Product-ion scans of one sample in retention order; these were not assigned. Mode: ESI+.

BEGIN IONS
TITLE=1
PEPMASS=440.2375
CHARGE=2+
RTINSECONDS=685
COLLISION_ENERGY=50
127.0864 39
134.8125 4
139.9604 4
143.0818 8
155.0817 9
171.0768 9
190.9539 6
228.3934 10
228.4240 100
555.3254 6
612.3463 7
725.3941 29
726.3889 9
END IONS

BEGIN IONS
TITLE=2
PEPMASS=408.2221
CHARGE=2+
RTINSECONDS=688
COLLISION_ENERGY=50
86.0602 58
86.5958 14
101.6966 14
118.7825 12
194.7112 14
228.4109 100
427.2818 30
END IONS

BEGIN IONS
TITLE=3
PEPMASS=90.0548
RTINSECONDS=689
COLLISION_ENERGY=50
44.0494 100
90.0547 6
END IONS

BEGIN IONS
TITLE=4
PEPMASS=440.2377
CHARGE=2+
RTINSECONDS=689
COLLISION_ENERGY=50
102.0549 7
110.0708 6
119.0495 13
127.0864 20
130.0502 11
136.0757 100
143.0811 5
144.6212 3
149.3807 3
155.0816 7
171.0770 6
213.0883 3
228.4068 7
228.4315 3
241.0821 7
259.0928 8
259.3513 3
265.1182 17
293.1107 5
479.5832 3
725.3896 14
726.3876 5
END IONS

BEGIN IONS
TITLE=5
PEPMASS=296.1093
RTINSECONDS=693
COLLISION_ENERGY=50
56.0496 2
84.0807 100
123.0165 2
129.1023 4
END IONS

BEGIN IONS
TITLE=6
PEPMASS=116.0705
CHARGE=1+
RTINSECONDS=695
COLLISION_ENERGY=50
70.0651 100
116.0705 23
END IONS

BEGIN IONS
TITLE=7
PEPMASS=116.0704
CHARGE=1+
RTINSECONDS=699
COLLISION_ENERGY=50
70.0650 100
116.0705 22
END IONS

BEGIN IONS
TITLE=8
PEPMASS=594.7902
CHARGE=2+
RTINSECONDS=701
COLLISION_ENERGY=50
140.8288 10
171.0761 10
199.7485 9
218.7898 9
228.3986 53
228.4307 100
414.4290 9
464.4681 10
510.3007 10
END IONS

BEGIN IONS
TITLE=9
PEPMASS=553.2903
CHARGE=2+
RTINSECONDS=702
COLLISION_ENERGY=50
123.9553 10
127.0871 29
129.1022 41
155.0811 14
155.6653 12
156.5756 11
228.4178 100
456.8460 11
667.3550 20
764.4121 27
765.4097 18
821.4263 39
END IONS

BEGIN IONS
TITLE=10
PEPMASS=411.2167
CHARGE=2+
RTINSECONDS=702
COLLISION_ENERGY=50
86.0603 16
104.6227 9
127.0866 77
143.0822 14
145.6136 8
155.0814 22
179.9500 7
183.1610 8
228.4173 100
255.1480 8
266.8745 8
314.6839 10
497.2852 10
554.3069 12
667.3493 56
END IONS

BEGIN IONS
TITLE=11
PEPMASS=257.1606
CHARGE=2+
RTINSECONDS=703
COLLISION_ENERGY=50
60.0558 5
67.0545 4
67.6044 3
68.0497 3
70.0287 4
70.0651 95
72.0806 4
84.0807 59
85.0397 4
86.0963 24
87.0997 3
96.0807 6
98.0600 49
98.0963 100
110.0717 7
111.0919 5
112.0771 6
112.0872 15
115.0867 5
126.0542 7
129.1024 10
139.0863 20
156.0780 4
167.0812 6
175.1189 14
200.6195 5
209.0922 12
228.4156 12
288.2024 13
365.1945 6
452.8861 3
END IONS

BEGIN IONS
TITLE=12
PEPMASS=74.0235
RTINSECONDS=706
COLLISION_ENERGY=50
40.1633 2
40.9310 2
42.0338 3
46.0651 3
51.3008 3
56.0494 91
57.0334 42
63.4773 3
68.7444 3
74.0236 100
END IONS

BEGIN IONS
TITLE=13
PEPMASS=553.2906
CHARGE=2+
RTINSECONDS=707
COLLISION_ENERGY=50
127.0866 53
129.1024 88
152.7755 26
153.0051 29
155.0811 24
157.3706 27
206.2641 23
228.3997 75
228.4323 97
369.4273 35
379.6812 37
667.3502 44
764.3987 53
821.4312 100
END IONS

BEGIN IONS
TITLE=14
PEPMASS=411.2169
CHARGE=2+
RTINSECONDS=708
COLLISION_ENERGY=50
86.0599 23
115.0867 6
116.0704 4
127.0866 100
134.2569 3
139.0889 4
141.1010 3
143.0817 9
147.0830 3
155.0819 23
158.0923 5
171.0767 9
175.1198 7
228.4171 26
255.1455 6
298.2816 4
312.1662 7
329.1919 4
339.1657 4
554.3072 8
650.3319 5
667.3516 65
668.3572 11
670.4874 4
END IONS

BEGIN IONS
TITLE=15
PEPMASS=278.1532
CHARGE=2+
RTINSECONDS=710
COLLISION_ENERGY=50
70.0651 4
84.0806 100
129.1019 6
147.1126 3
228.4285 4
261.1266 3
END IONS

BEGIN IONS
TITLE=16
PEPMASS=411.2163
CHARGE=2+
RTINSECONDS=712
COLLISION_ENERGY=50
86.0599 23
123.0892 6
127.0865 100
141.1020 5
143.0821 13
152.0317 6
153.6702 3
155.0813 28
169.0958 6
170.0422 7
171.0768 13
175.1190 4
208.1073 4
212.1398 5
215.1139 4
226.1197 4
228.1000 3
228.4172 28
228.6351 3
255.1454 7
268.1295 4
282.1801 7
312.1664 5
411.2218 24
497.2851 7
554.3071 9
650.3279 6
667.3510 74
668.3546 15
END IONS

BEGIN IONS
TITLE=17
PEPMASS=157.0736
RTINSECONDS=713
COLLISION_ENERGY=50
83.0557 2
83.0609 6
84.0575 2
84.0635 11
93.0446 3
94.0480 10
95.0602 3
96.0637 8
110.0712 25
111.0750 100
END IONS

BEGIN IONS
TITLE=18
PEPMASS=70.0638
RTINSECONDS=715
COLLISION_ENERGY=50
43.0541 1
68.0493 1
70.0650 100
END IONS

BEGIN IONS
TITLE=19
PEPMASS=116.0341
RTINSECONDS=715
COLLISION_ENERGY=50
70.0650 100
END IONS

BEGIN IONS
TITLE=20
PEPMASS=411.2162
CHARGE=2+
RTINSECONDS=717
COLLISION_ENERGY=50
86.0600 23
115.0867 6
116.0704 4
127.0866 100
139.0862 3
140.0817 4
141.1023 6
143.0816 10
148.5236 4
155.0815 22
158.9550 3
169.0973 4
171.0766 17
176.2610 3
176.9007 3
183.0769 3
226.1186 4
228.4048 16
228.4351 7
249.1474 3
255.1465 6
268.1278 4
312.1635 5
338.6563 3
339.1705 3
396.1870 4
451.0255 3
497.2838 7
554.3008 13
594.9080 3
650.3283 6
667.3518 71
667.4896 6
668.3540 10
END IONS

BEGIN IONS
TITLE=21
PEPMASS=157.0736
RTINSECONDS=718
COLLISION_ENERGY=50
82.0528 2
83.0557 2
83.0609 7
84.0575 2
84.0634 14
93.0445 3
94.0480 9
96.0637 8
110.0712 24
111.0751 100
END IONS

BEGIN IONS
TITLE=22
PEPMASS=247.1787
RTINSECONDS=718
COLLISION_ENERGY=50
56.0494 4
72.0805 2
84.0807 100
85.0840 71
129.1021 4
130.1060 4
147.1130 2
148.1163 3
230.1580 5
END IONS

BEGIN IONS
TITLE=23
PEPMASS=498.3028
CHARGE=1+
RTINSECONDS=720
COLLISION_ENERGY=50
70.0652 52
88.8539 21
105.3956 25
106.8348 22
175.6560 24
228.4007 73
228.4325 100
END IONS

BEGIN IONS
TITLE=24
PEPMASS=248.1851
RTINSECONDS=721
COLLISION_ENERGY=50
56.0494 3
72.0807 2
84.0807 100
85.0840 46
86.0872 11
129.1026 3
231.1598 4
248.1863 2
END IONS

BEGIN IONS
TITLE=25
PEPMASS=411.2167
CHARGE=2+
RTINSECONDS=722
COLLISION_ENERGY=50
86.0600 28
109.5227 6
127.0867 100
128.0893 6
143.0820 15
155.0820 36
171.0765 18
204.5505 6
228.4180 34
255.1471 10
268.0129 6
289.1197 5
339.1669 7
480.2527 6
497.2798 8
554.3033 13
667.3522 83
668.3528 14
END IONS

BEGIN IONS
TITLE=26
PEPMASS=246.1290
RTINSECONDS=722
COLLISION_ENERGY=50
84.0807 100
129.1022 5
130.0863 2
147.1127 3
229.1549 3
END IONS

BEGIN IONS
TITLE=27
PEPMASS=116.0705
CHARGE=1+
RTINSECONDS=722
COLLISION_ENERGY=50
70.0651 100
116.0705 23
END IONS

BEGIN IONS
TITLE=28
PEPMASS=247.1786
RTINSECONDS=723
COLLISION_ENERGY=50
56.0494 4
72.0805 3
84.0807 100
85.0839 72
129.1023 4
130.1057 5
147.1127 3
148.1165 3
230.1579 6
END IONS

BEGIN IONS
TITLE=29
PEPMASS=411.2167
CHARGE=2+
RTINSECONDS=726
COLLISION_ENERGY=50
86.0598 27
110.1591 15
127.0864 100
141.1027 20
142.5120 17
143.0822 16
155.0160 16
155.0811 21
171.0770 15
196.4871 16
228.4179 88
268.1270 16
285.4014 15
323.8038 15
330.2291 16
330.4731 14
339.8243 15
414.3911 14
604.5739 16
608.9070 16
624.7436 16
667.3489 82
791.4177 16
END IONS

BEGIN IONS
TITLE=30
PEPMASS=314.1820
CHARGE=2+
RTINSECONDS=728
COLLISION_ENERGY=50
70.0648 32
79.2421 7
84.0808 18
86.0964 25
88.9763 7
93.7984 6
95.0203 6
96.0814 7
98.0962 6
129.1023 8
139.0864 14
167.0818 15
197.1043 10
209.0925 9
228.4091 100
228.4398 14
256.8099 8
331.0314 7
END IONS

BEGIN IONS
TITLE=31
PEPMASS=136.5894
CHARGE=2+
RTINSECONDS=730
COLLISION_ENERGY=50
50.5228 2
60.0554 14
70.0650 100
71.0683 3
74.3432 2
77.4507 2
91.0543 8
116.0704 6
119.0488 3
130.0978 2
136.5895 3
175.1189 17
198.8572 2
212.1049 2
228.3964 3
228.4277 11
END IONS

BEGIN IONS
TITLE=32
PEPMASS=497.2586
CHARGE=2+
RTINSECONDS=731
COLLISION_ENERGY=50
110.0715 27
127.0862 46
133.1883 28
228.4032 100
228.4348 58
393.5059 23
706.3646 29
797.9514 27
END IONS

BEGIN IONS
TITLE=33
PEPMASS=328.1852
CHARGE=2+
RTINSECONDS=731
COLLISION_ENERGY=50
70.0650 100
72.0807 36
77.5242 8
84.0444 30
84.6041 8
115.0866 10
140.0821 9
146.0905 9
169.1351 9
183.1714 8
191.2181 9
197.1039 10
209.0920 17
215.0109 9
228.4041 52
228.4349 23
250.6909 8
328.1864 12
END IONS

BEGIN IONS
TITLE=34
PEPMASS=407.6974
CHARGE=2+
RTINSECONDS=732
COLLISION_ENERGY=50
99.1068 52
127.0866 61
129.1017 76
142.6528 53
143.9142 65
220.6579 53
228.4030 67
228.4272 67
344.8896 55
562.4485 63
570.3011 87
653.3370 100
665.7393 62
END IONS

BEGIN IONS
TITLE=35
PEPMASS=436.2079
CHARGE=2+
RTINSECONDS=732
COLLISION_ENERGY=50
127.0867 99
153.1020 10
155.0819 34
175.1191 16
228.3972 50
228.4299 100
255.1479 16
297.5802 11
308.5412 12
452.7640 14
513.2810 19
570.2987 64
571.3007 30
653.3307 29
654.3433 31
717.3340 14
END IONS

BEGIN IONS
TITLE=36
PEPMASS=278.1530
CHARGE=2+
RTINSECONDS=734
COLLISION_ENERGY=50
61.0107 19
70.0651 8
84.0806 100
104.0529 28
129.0925 5
129.1024 29
130.0858 27
139.0859 7
144.9544 5
147.1124 25
156.5453 6
209.0935 7
228.4064 16
278.1525 5
399.4962 6
463.6733 5
547.4789 6
END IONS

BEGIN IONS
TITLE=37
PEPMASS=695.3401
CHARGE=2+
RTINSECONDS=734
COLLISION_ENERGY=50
171.0763 37
187.1081 50
197.1036 51
207.4718 22
228.4248 100
272.1252 28
286.3657 20
363.2744 18
379.3918 17
393.0193 24
494.9793 20
495.9727 19
513.2411 29
786.8864 24
936.4421 37
1382.3088 23
END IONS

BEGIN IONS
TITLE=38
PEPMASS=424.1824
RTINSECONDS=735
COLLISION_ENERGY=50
78.0676 35
84.0807 63
110.0712 100
112.1413 36
249.1338 37
292.1792 63
END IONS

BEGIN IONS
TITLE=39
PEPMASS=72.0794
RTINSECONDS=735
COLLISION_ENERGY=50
55.0542 100
57.0572 15
72.0807 93
END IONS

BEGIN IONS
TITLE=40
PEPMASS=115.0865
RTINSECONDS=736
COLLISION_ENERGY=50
70.0650 100
97.0762 4
115.0868 12
END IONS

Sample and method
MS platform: Thermo Orbitrap Exploris 240
Sample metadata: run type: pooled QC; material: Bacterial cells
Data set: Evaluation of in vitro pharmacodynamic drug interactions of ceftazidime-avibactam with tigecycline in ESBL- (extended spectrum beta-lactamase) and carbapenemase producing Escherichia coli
